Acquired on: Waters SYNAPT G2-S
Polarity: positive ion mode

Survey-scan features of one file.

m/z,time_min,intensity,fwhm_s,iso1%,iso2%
1036.620,7.02,8.3e2,13,69,-
308.208,7.02,4.3e2,6,-,-
1101.247,7.04,1.1e3,11,-,-
1097.891,7.04,7.7e2,9,-,-
1040.566,7.04,7.4e2,7,-,-
1100.670,7.06,9.8e2,8,-,-
1170.570,7.06,7.3e2,7,-,-
1039.296,7.06,6.1e2,8,-,-
1166.532,7.07,6.3e2,7,-,-
350.231,7.07,6.0e2,6,-,-
1097.440,7.07,5.9e2,6,-,-
1040.468,7.09,4.4e2,7,-,-
1102.010,7.09,4.2e2,6,-,-
1100.775,7.11,7.5e2,10,-,-
1100.364,7.12,6.0e2,7,-,-
323.183,7.12,3.0e2,5,-,-
1169.196,7.14,7.4e2,18,-,-
464.284,7.16,6.8e2,8,-,-
125.987,7.16,4.0e2,9,-,-
277.216,7.18,6.3e2,8,-,-
1170.694,7.18,3.9e2,6,-,-
1112.139,7.18,3.1e2,8,-,-
423.233,7.19,8.5e2,5,-,-
1040.122,7.19,6.2e2,7,-,-
1165.893,7.19,3.3e2,9,-,-
384.115,7.21,6.3e2,4,-,-
179.143,7.23,1.5e3,9,-,-
460.194,7.23,7.8e2,3,-,-
214.253,7.23,7.5e2,3,-,-
439.208,7.23,4.5e2,6,-,-
373.143,7.23,2.8e2,12,-,-
368.151,7.24,1.3e3,7,-,-
390.132,7.24,3.4e2,7,-,-
1101.654,7.31,3.3e2,8,-,-
1005.221,7.32,3.1e2,12,-,-
336.251,7.34,1.6e3,10,22,-
357.207,7.34,5.1e2,3,-,-
352.224,7.34,4.5e2,9,-,-
371.258,7.36,5.5e2,8,-,-
279.232,7.41,1.2e3,4,-,-
133.064,7.41,3.4e2,12,-,-
187.126,7.41,3.0e2,7,-,-
424.306,7.43,4.5e2,12,-,-
972.478,7.44,2.9e2,14,-,-
285.203,7.46,6.2e2,3,-,-
350.254,7.48,1.3e3,15,-,-
293.210,7.48,3.3e2,7,-,-
337.235,7.50,8.9e2,11,-,-
186.186,7.50,3.3e2,9,-,-
393.309,7.51,1.1e3,4,-,-
353.209,7.53,5.0e2,7,-,-
346.311,7.56,1.4e3,7,-,-
351.256,7.56,3.6e2,18,-,-
307.188,7.59,1.8e3,8,18,-
435.200,7.59,1.3e3,8,-,-
323.162,7.59,4.6e2,9,-,-
296.259,7.61,3.1e2,7,-,-
375.214,7.63,1.3e3,4,-,-
518.323,7.64,1.9e3,3,-,-
337.255,7.64,3.4e2,7,-,-
228.269,7.66,5.5e2,3,-,-
292.225,7.70,5.9e2,10,-,-
408.311,7.70,3.6e2,12,-,-
301.074,7.70,2.7e2,17,-,-
373.274,7.71,2.5e3,14,-,-
320.256,7.71,2.5e3,4,-,-
280.264,7.71,5.7e2,8,-,-
451.317,7.71,3.1e2,14,-,-
355.263,7.73,3.8e3,14,27,-
413.266,7.73,1.1e3,12,-,-
732.545,7.73,5.7e2,4,29,-
295.226,7.73,4.2e2,6,-,-
335.219,7.73,4.0e2,7,-,-
334.235,7.75,2.2e3,10,-,-
975.506,7.75,8.0e2,15,36,-
429.241,7.75,2.8e2,15,-,-
494.324,7.76,4.7e3,3,-,-
823.314,7.76,4.2e3,3,47,-
839.287,7.76,3.2e3,3,31,-
818.358,7.76,2.2e3,3,-,-
379.245,7.76,6.7e2,3,-,-
374.277,7.76,6.0e2,12,33,-
339.252,7.76,3.9e2,5,-,-
476.312,7.76,2.8e2,8,-,-
227.201,7.76,2.7e2,5,-,-
279.232,7.78,7.7e2,8,-,-
397.163,7.78,3.7e2,14,-,-
439.358,7.80,4.3e2,9,-,-
401.239,7.80,3.5e2,26,-,-
974.494,7.83,1.9e3,19,45,-
275.200,7.83,4.8e2,7,-,-
329.210,7.83,3.1e2,7,-,-
817.397,7.86,3.8e2,15,60,-
319.225,7.88,2.9e2,35,-,-
568.340,7.90,1.9e3,6,-,-
813.445,7.90,9.6e2,29,-,-
480.344,7.90,6.3e2,3,-,-
296.258,7.91,7.6e2,12,-,-
318.241,7.93,2.7e3,9,-,-
500.274,7.93,1.5e3,5,-,-
337.275,7.93,1.5e3,3,-,-
334.214,7.93,8.3e2,13,-,-
790.588,7.93,8.2e2,5,-,-
839.288,7.93,3.5e2,5,-,-
289.154,7.95,2.4e3,3,-,-
502.328,7.95,1.9e3,3,-,-
334.338,7.95,8.4e2,4,-,-
279.647,7.95,7.5e2,5,-,-
347.125,7.95,5.6e2,7,-,-
269.209,7.95,3.0e2,5,-,-
506.318,7.96,2.7e2,14,-,-
374.342,7.98,4.7e2,11,-,-
279.233,8.00,6.2e2,10,-,-
212.238,8.02,1.4e3,3,-,-
468.368,8.02,9.0e2,7,-,-
119.086,8.02,6.7e2,5,-,-
296.295,8.07,2.4e3,6,-,-
322.270,8.07,3.5e2,10,-,-
462.290,8.07,2.9e2,46,-,-
812.442,8.10,2.1e3,62,-,-
277.217,8.10,1.7e3,6,-,-
413.137,8.10,7.6e2,13,-,-
357.170,8.10,6.6e2,9,-,-
479.272,8.10,5.2e2,7,-,-
295.225,8.10,2.9e2,10,-,-
445.267,8.10,2.7e2,23,-,-
381.110,8.11,2.1e3,6,22,-
335.219,8.11,1.3e3,8,-,-
163.076,8.11,1.1e3,6,-,-
327.193,8.11,7.6e2,9,-,-
105.034,8.11,6.7e2,6,-,-
351.194,8.11,5.2e2,8,-,-
171.150,8.11,4.3e2,24,-,-
631.895,8.11,4.2e2,6,-,-
587.869,8.13,7.3e2,5,-,-
797.466,8.13,2.7e2,9,-,-
283.264,8.15,2.7e3,5,17,-
269.209,8.15,1.1e3,3,-,-
313.235,8.15,1.0e3,4,-,-
496.356,8.15,6.1e2,3,-,-
864.587,8.15,5.3e2,6,68,-
329.209,8.15,3.2e2,8,-,-
776.536,8.16,2.7e3,7,45,9
286.311,8.16,2.7e3,4,-,-
440.359,8.16,2.1e3,4,-,-
484.384,8.16,2.0e3,3,-,-
429.282,8.16,1.7e3,6,22,-
423.331,8.16,1.1e3,5,-,-
313.273,8.16,7.6e2,8,-,-
753.435,8.16,3.3e2,7,56,-
445.252,8.16,3.3e2,7,-,-
385.256,8.16,3.3e2,7,-,-
177.113,8.16,3.1e2,6,-,-
732.510,8.18,4.7e3,7,42,14
484.253,8.18,2.8e3,3,-,-
489.283,8.18,2.3e3,4,31,-
451.326,8.18,1.6e3,5,23,7
820.560,8.18,1.3e3,6,45,-
709.413,8.18,7.6e2,8,46,-
445.259,8.18,7.2e2,7,-,-
671.458,8.18,6.9e2,7,-,-
467.232,8.18,6.1e2,6,-,-
814.446,8.18,3.3e2,40,-,-
345.262,8.18,2.7e2,5,-,-
522.355,8.20,1.8e3,3,-,-
665.387,8.20,1.2e3,7,49,16
649.413,8.20,8.0e2,11,44,-
361.236,8.20,4.8e2,4,-,-
796.410,8.20,4.8e2,13,-,-
693.436,8.20,4.7e2,6,-,-
811.428,8.20,2.9e2,20,-,-
539.379,8.22,5.2e3,6,28,5
533.308,8.22,4.1e3,4,36,13
577.334,8.22,3.1e3,5,25,12
583.404,8.22,3.0e3,7,39,-
512.380,8.22,2.8e3,9,35,-
621.361,8.22,2.2e3,7,29,17
627.431,8.22,1.5e3,8,33,-
400.340,8.22,9.9e2,8,29,-
962.410,8.22,5.9e2,3,53,-
555.295,8.22,3.0e2,11,-,-
278.219,8.22,2.9e2,10,-,-
561.361,8.23,5.1e3,5,28,-
372.348,8.23,4.7e3,3,-,-
605.387,8.23,2.4e3,7,16,-
283.263,8.23,1.5e3,4,-,-
606.385,8.23,7.2e2,7,-,-
978.387,8.23,3.3e2,5,70,-
255.233,8.25,3.4e2,6,-,-
301.141,8.27,4.9e3,5,-,-
304.300,8.27,2.3e3,4,20,-
457.362,8.27,6.6e2,5,-,-
428.373,8.28,1.1e3,7,29,-
317.116,8.28,5.1e2,7,-,-
263.238,8.28,4.6e2,9,-,-
817.399,8.28,3.4e2,27,-,-
320.256,8.30,2.6e3,5,11,-
336.229,8.30,8.3e2,7,29,-
280.264,8.30,6.4e2,3,-,-
544.336,8.32,1.6e3,3,-,-
